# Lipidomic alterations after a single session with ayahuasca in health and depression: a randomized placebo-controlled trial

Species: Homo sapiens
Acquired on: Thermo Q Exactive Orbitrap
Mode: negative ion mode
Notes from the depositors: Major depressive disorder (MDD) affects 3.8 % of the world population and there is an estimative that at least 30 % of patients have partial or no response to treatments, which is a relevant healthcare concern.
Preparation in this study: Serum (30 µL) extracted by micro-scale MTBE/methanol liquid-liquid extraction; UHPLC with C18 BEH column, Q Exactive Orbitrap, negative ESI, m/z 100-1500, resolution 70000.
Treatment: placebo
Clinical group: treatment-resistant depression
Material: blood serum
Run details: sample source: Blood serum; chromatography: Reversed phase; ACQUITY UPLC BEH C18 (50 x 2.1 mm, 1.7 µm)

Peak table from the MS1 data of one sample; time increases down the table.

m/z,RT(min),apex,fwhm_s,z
173.045,9.30,9.8e4,11,-
141.011,9.31,2.8e5,20,-
227.129,9.31,1.5e5,10,-
134.865,9.31,8.9e4,4,-
285.207,9.32,1.5e5,43,-
615.523,9.32,1.4e5,7,-
639.568,9.33,3.8e5,14,-
537.389,9.33,1.8e5,12,-
173.082,9.33,1.5e5,3,-
509.315,9.33,1.3e5,14,-
216.989,9.35,1.8e5,6,-
457.999,9.35,1.6e5,45,-
870.623,9.35,1.5e5,23,-
285.134,9.35,1.3e5,9,-
463.328,9.36,2.1e5,22,-
642.542,9.36,1.7e5,9,-
204.026,9.36,1.2e5,9,-
224.993,9.37,1.7e5,66,-
403.197,9.37,1.7e5,17,-
479.374,9.37,1.5e5,12,-
229.045,9.37,1.4e5,5,-
459.261,9.37,1.0e5,9,-
353.342,9.37,9.5e4,6,-
448.335,9.37,8.4e4,4,-
378.985,9.38,1.8e5,17,-
492.247,9.38,1.4e5,11,-
149.009,9.38,1.2e5,5,-
153.092,9.38,1.2e5,7,-
155.108,9.38,1.1e5,11,-
141.024,9.38,1.1e5,8,-
497.316,9.39,3.0e5,48,-
125.097,9.39,1.7e5,36,-
141.092,9.39,1.5e5,9,-
112.001,9.39,1.0e5,4,-
393.171,9.39,9.7e4,9,-
137.027,9.41,4.6e5,25,-
563.283,9.41,1.7e5,8,-
280.974,9.41,1.4e5,21,-
418.914,9.41,1.4e5,13,-
508.481,9.41,1.3e5,10,-
276.943,9.41,1.3e5,13,-
301.202,9.41,1.2e5,5,-
299.186,9.41,1.2e5,13,-
245.103,9.41,1.1e5,12,-
330.947,9.41,1.1e5,5,-
182.989,9.41,9.1e4,5,-
216.988,9.42,1.6e5,7,-
100.934,9.42,1.5e5,51,-
259.119,9.42,1.3e5,10,-
112.982,9.42,1.1e5,5,-
465.582,9.43,1.7e5,12,-
301.011,9.43,1.6e5,53,-
473.384,9.43,1.6e5,4,-
433.208,9.43,1.2e5,13,-
271.192,9.43,1.1e5,7,-
333.155,9.43,1.0e5,5,-
375.202,9.44,1.6e5,22,-
743.294,9.44,1.5e5,12,-
371.208,9.44,1.3e5,7,-
141.011,9.45,2.8e5,17,-
259.155,9.45,1.6e5,69,-
681.301,9.45,1.6e5,18,-
180.067,9.45,1.5e5,14,-
389.182,9.45,1.5e5,29,-
116.929,9.45,1.4e5,8,-
229.108,9.45,1.4e5,16,-
162.020,9.45,1.3e5,12,-
213.015,9.45,1.0e5,9,-
433.317,9.45,1.0e5,8,-
228.045,9.47,2.3e5,65,-
359.171,9.47,2.0e5,27,-
801.263,9.47,1.7e5,45,-
276.931,9.47,1.5e5,28,-
264.946,9.47,1.4e5,41,-
391.306,9.47,1.3e5,5,-
126.987,9.47,1.2e5,7,-
127.076,9.47,1.1e5,8,-
345.192,9.47,9.0e4,8,-
291.007,9.48,1.3e5,9,-
354.013,9.48,1.2e5,6,-
227.129,9.48,1.2e5,21,-
294.179,9.48,1.2e5,9,-
241.144,9.49,1.8e5,48,-
217.090,9.49,1.4e5,11,-
317.197,9.49,1.4e5,35,-
568.353,9.49,1.3e5,7,-
490.873,9.49,1.2e5,9,-
267.233,9.49,9.8e4,12,-
640.266,9.50,2.4e5,26,-
684.597,9.50,1.7e5,9,-
271.228,9.50,1.3e5,6,-
748.332,9.50,1.0e5,9,-
329.160,9.51,1.9e5,18,-
892.607,9.51,1.8e5,33,-
512.328,9.51,1.3e5,6,-
221.999,9.51,1.3e5,20,-
665.583,9.53,1.5e5,14,-
269.013,9.53,1.5e5,31,-
315.927,9.53,8.7e4,4,-
642.542,9.53,8.4e4,6,-
920.632,9.54,2.6e5,5,1
301.981,9.54,1.4e5,6,-
364.889,9.54,1.2e5,23,-
623.562,9.54,1.2e5,6,-
285.271,9.54,9.9e4,12,-
173.082,9.55,1.5e5,28,-
356.965,9.55,1.3e5,15,-
341.196,9.55,1.2e5,8,-
293.891,9.55,1.2e5,8,-
209.934,9.55,1.1e5,12,-
454.292,9.55,1.1e5,4,-
690.364,9.55,9.1e4,9,-
325.311,9.56,1.7e5,53,-
225.113,9.56,1.3e5,9,-
248.080,9.56,1.1e5,4,-
465.352,9.57,1.9e5,5,-
216.918,9.57,1.9e5,96,-
217.017,9.57,1.8e5,48,-
336.952,9.57,1.3e5,19,-
141.024,9.57,1.2e5,15,-
127.040,9.57,1.2e5,4,-
209.067,9.57,1.1e5,16,-
387.275,9.57,1.0e5,11,-
209.004,9.57,1.0e5,9,-
325.239,9.57,8.4e4,4,-
327.254,9.59,1.7e5,31,-
893.611,9.59,1.6e5,17,-
361.012,9.59,1.3e5,18,-
217.108,9.59,1.3e5,23,-
285.135,9.59,1.2e5,4,-
127.076,9.59,1.1e5,17,-
453.394,9.59,8.5e4,7,-
354.014,9.60,2.1e5,10,-
257.239,9.60,1.0e5,9,-
243.160,9.61,1.6e5,23,-
113.061,9.61,1.5e5,33,-
358.946,9.61,1.4e5,18,-
194.928,9.61,1.2e5,18,-
194.989,9.61,7.8e4,4,-
215.129,9.62,1.5e5,53,-
245.997,9.62,1.3e5,7,-
141.092,9.62,1.2e5,11,-
226.145,9.62,1.2e5,6,-
562.289,9.64,1.6e5,42,-
257.103,9.64,1.6e5,33,-
767.286,9.64,1.4e5,11,-
401.181,9.64,9.6e4,6,-
494.899,9.64,9.6e4,8,-
614.985,9.64,9.4e4,5,-
187.134,9.64,8.9e4,5,-
459.260,9.64,8.8e4,5,-
776.615,9.65,1.4e5,17,-
532.981,9.65,1.3e5,18,-
301.077,9.65,1.2e5,10,-
204.026,9.65,1.2e5,10,-
301.129,9.65,1.1e5,7,-
407.265,9.65,9.7e4,28,-
512.328,9.66,1.2e5,8,-
391.316,9.66,1.1e5,8,-
223.028,9.66,8.3e4,11,-
673.348,9.67,1.4e5,25,-
162.020,9.67,1.3e5,6,-
257.176,9.67,1.0e5,7,-
239.129,9.68,1.5e5,31,-
293.891,9.68,1.2e5,14,-
271.192,9.68,9.5e4,4,-
168.030,9.70,1.3e5,6,-
666.318,9.70,1.2e5,6,-
597.349,9.70,1.2e5,7,-
768.315,9.70,1.0e5,12,-
211.098,9.70,8.6e4,5,-
448.997,9.71,1.3e5,19,-
371.208,9.71,1.2e5,12,-
141.012,9.72,2.1e5,11,-
234.158,9.72,1.9e5,20,-
490.873,9.72,1.3e5,17,-
371.171,9.72,1.2e5,12,-
112.002,9.72,1.1e5,11,-
171.020,9.72,8.5e4,9,-
209.004,9.73,1.2e5,4,-
267.233,9.73,1.2e5,12,-
163.040,9.73,9.1e4,7,-
141.011,9.74,2.5e5,23,-
216.989,9.74,2.1e5,33,-
197.963,9.74,1.6e5,19,-
178.095,9.74,1.6e5,24,-
579.535,9.74,1.3e5,11,-
219.999,9.74,1.2e5,17,-
315.928,9.74,1.1e5,11,-
294.888,9.74,1.1e5,8,-
489.269,9.74,8.0e4,14,-
217.088,9.76,1.9e5,113,-
242.176,9.76,1.8e5,43,-
309.031,9.76,1.1e5,5,-
186.114,9.76,1.0e5,14,-
330.947,9.76,1.0e5,9,-
291.007,9.77,1.2e5,6,-
248.080,9.77,1.2e5,13,-
301.202,9.77,1.0e5,5,-
503.286,9.77,9.4e4,12,-
